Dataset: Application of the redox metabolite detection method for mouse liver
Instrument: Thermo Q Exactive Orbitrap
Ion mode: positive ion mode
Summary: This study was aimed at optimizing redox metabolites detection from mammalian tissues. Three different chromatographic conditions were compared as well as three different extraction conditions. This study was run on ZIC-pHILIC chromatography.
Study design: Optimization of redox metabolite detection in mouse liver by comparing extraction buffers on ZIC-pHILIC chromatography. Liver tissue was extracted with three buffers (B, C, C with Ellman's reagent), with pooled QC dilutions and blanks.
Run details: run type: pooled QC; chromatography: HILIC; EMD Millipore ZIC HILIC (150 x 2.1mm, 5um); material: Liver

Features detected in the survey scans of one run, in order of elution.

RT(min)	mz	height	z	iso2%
0.44	221.074	2.3e4	-	-
0.47	74.080	1.4e5	-	-
0.47	378.260	3.3e4	-	-
0.47	143.107	2.7e4	-	-
0.47	432.238	2.6e4	-	-
0.49	75.103	7.3e4	-	-
0.49	244.190	3.6e4	-	-
0.49	450.369	3.1e4	-	-
0.49	146.926	2.9e4	-	-
0.49	758.221	2.7e4	-	-
0.52	411.179	3.4e4	-	-
0.52	289.273	2.7e4	-	-
0.52	287.221	2.6e4	-	-
0.52	91.054	2.5e4	-	-
0.54	251.070	2.4e4	-	-
0.57	74.113	1.4e5	-	-
0.57	229.086	2.7e4	-	-
0.59	422.338	2.9e4	-	-
0.59	741.679	2.6e4	-	-
0.62	183.102	3.4e4	-	-
0.62	274.910	2.8e4	-	-
0.62	141.066	2.7e4	-	-
0.62	194.175	2.4e4	-	-
0.64	74.105	4.1e4	-	-
0.64	256.175	2.9e4	-	-
0.64	629.553	2.8e4	-	-
0.64	217.107	2.4e4	-	-
0.64	293.196	2.4e4	-	-
0.64	159.138	2.3e4	-	-
0.67	360.311	3.1e4	-	-
0.72	357.282	4.0e4	-	-
0.72	445.332	3.1e4	-	-
0.72	332.005	2.5e4	-	-
0.74	459.361	3.3e4	-	-
0.74	713.647	3.1e4	-	-
0.74	319.284	2.9e4	-	-
0.74	290.884	2.9e4	-	-
0.74	184.920	2.8e4	-	-
0.74	317.149	2.7e4	-	-
0.74	473.343	2.6e4	-	-
0.74	189.149	2.6e4	-	-
0.74	125.096	2.6e4	-	-
0.74	758.220	2.5e4	-	-
0.74	417.377	2.5e4	-	-
0.77	428.337	2.5e4	-	-
0.77	600.467	2.4e4	-	-
0.79	188.129	3.1e4	-	-
0.82	839.786	3.5e4	-	-
0.82	280.105	3.1e4	-	-
0.82	413.340	3.0e4	-	-
0.82	127.112	2.5e4	-	-
0.82	215.102	2.5e4	-	-
0.82	888.799	2.4e4	-	-
0.82	638.570	2.4e4	-	-
0.84	847.756	3.5e4	-	-
0.84	275.258	3.0e4	-	-
0.84	151.012	2.7e4	-	-
0.87	241.154	3.1e4	-	-
0.87	477.324	2.4e4	-	-
0.89	346.310	4.0e4	-	-
0.89	118.068	3.2e4	-	-
0.89	927.817	3.0e4	-	-
0.89	139.075	2.8e4	-	-
0.89	229.086	2.5e4	-	-
0.89	685.201	2.4e4	-	-
0.89	252.159	2.3e4	-	-
0.92	158.118	2.9e4	-	-
0.99	168.946	3.4e4	-	-
0.99	177.045	2.9e4	-	-
0.99	108.044	2.4e4	-	-
1.02	157.170	5.2e4	-	-
1.02	200.165	3.6e4	-	-
1.02	235.180	3.5e4	-	-
1.02	115.075	3.0e4	-	-
1.02	520.485	2.7e4	-	-
1.02	116.016	2.6e4	-	-
1.02	461.272	2.4e4	-	-
1.04	273.253	3.4e4	-	-
1.04	291.252	3.3e4	-	-
1.04	138.091	3.0e4	-	-
1.04	195.088	2.8e4	-	-
1.04	450.369	2.7e4	-	-
1.04	131.118	2.6e4	-	-
1.04	130.164	2.6e4	-	-
1.04	818.721	2.3e4	-	-
1.07	289.273	3.3e4	-	-
1.10	177.055	3.7e4	-	-
1.10	181.122	2.4e4	-	-
1.12	356.221	2.9e4	-	-
1.12	123.080	2.3e4	-	-
1.15	449.293	4.0e4	-	-
1.15	74.103	2.3e4	-	-
1.17	306.300	3.9e4	-	-
1.17	738.659	3.6e4	-	-
1.17	522.281	3.4e4	-	-
1.17	658.509	3.0e4	-	-
1.17	226.097	2.9e4	-	-
1.17	211.169	2.6e4	-	-
1.20	682.596	3.9e4	-	-
1.20	892.829	3.2e4	-	-
1.20	934.873	3.0e4	-	-
1.20	183.102	2.5e4	-	-
1.20	294.263	2.4e4	-	-
1.22	853.801	4.1e4	-	-
1.22	657.585	3.8e4	-	-
1.22	225.196	3.2e4	-	-
1.22	492.453	2.5e4	-	-
1.25	236.113	2.7e4	-	-
1.30	872.768	3.2e4	-	-
1.30	136.076	2.4e4	-	-
1.32	898.781	3.2e4	-	-
1.32	172.141	2.8e4	-	-
1.32	741.678	2.8e4	-	-
1.32	535.265	2.8e4	-	-
1.32	138.055	2.5e4	-	-
1.32	384.310	2.4e4	-	-
1.32	376.059	2.4e4	-	-
1.32	464.143	2.3e4	-	-
1.35	130.050	2.5e4	-	-
1.35	280.105	2.4e4	-	-
1.35	220.177	2.3e4	-	-
1.37	926.814	4.4e4	-	-
1.37	362.209	2.9e4	-	-
1.37	417.376	2.7e4	-	-
1.37	189.148	2.6e4	-	-
1.37	908.855	2.6e4	-	-
1.40	252.159	2.3e4	-	-
1.42	358.201	4.5e4	-	-
1.42	308.279	3.8e4	-	-
1.42	658.509	2.7e4	-	-
1.42	211.200	2.3e4	-	-
1.45	74.100	7.2e4	-	-
1.45	415.042	5.6e4	-	-
1.45	337.296	3.8e4	-	-
1.45	287.221	2.8e4	-	-
1.45	211.169	2.6e4	-	-
1.45	333.300	2.6e4	-	-
1.47	432.238	3.4e4	-	-
1.47	332.999	2.9e4	-	-
1.47	126.128	2.4e4	-	-
1.47	137.096	2.3e4	-	-
1.50	461.272	3.0e4	-	-
1.50	612.181	2.8e4	-	-
1.50	492.453	2.6e4	-	-
1.50	362.369	2.5e4	-	-
1.50	183.149	2.5e4	-	-
1.50	164.136	2.5e4	-	-
1.52	122.060	3.0e4	-	-
1.52	752.513	3.0e4	-	-
1.52	891.817	2.9e4	-	-
1.52	179.997	2.9e4	-	-
1.52	74.102	2.9e4	-	-
1.52	404.236	2.7e4	-	-
1.52	188.129	2.4e4	-	-
1.55	317.149	3.0e4	-	-
1.57	74.099	1.7e5	-	-
1.57	121.040	3.6e4	-	-
1.57	143.107	2.8e4	-	-
1.57	708.511	2.7e4	-	-
1.60	339.311	8.5e4	-	-
1.60	364.136	3.8e4	-	-
1.60	205.137	3.4e4	-	-
1.60	146.165	3.2e4	-	-
1.60	240.142	3.1e4	-	-
1.60	417.040	3.0e4	-	-
1.60	290.884	3.0e4	-	-
1.60	184.920	2.6e4	-	-
1.60	522.280	2.5e4	-	-
1.60	388.342	2.5e4	-	-
1.60	139.075	2.5e4	-	-
1.62	436.304	3.2e4	-	-
1.62	340.267	2.3e4	-	-
1.65	118.065	2.4e4	-	-
1.70	74.099	7.7e4	-	-
1.70	275.258	3.3e4	-	-
1.72	866.588	2.3e5	-	-
1.75	638.570	2.0e5	-	-
1.75	601.519	1.7e5	-	-
1.75	603.534	1.7e5	-	-
1.75	749.530	1.2e5	-	-
1.75	835.532	1.1e5	-	-
1.75	623.501	1.1e5	-	-
1.75	858.526	9.4e4	-	-
1.75	327.078	5.8e4	-	-
1.77	859.531	2.5e5	1	-
1.77	878.568	2.3e5	-	-
1.77	686.570	2.0e5	-	-
1.77	852.554	1.5e5	-	-
1.77	538.519	1.0e5	-	-
1.80	702.213	1.3e5	-	-
1.80	750.538	1.1e5	-	-
1.80	85.057	7.5e4	-	-
1.80	85.393	6.8e4	-	-
1.82	611.183	2.3e5	1	-
1.82	608.524	2.2e5	-	-
1.82	714.505	2.2e5	-	-
1.82	92.507	1.9e5	-	-
1.82	684.201	1.8e5	-	-
1.82	84.946	1.8e5	-	-
1.82	84.945	1.5e5	-	-
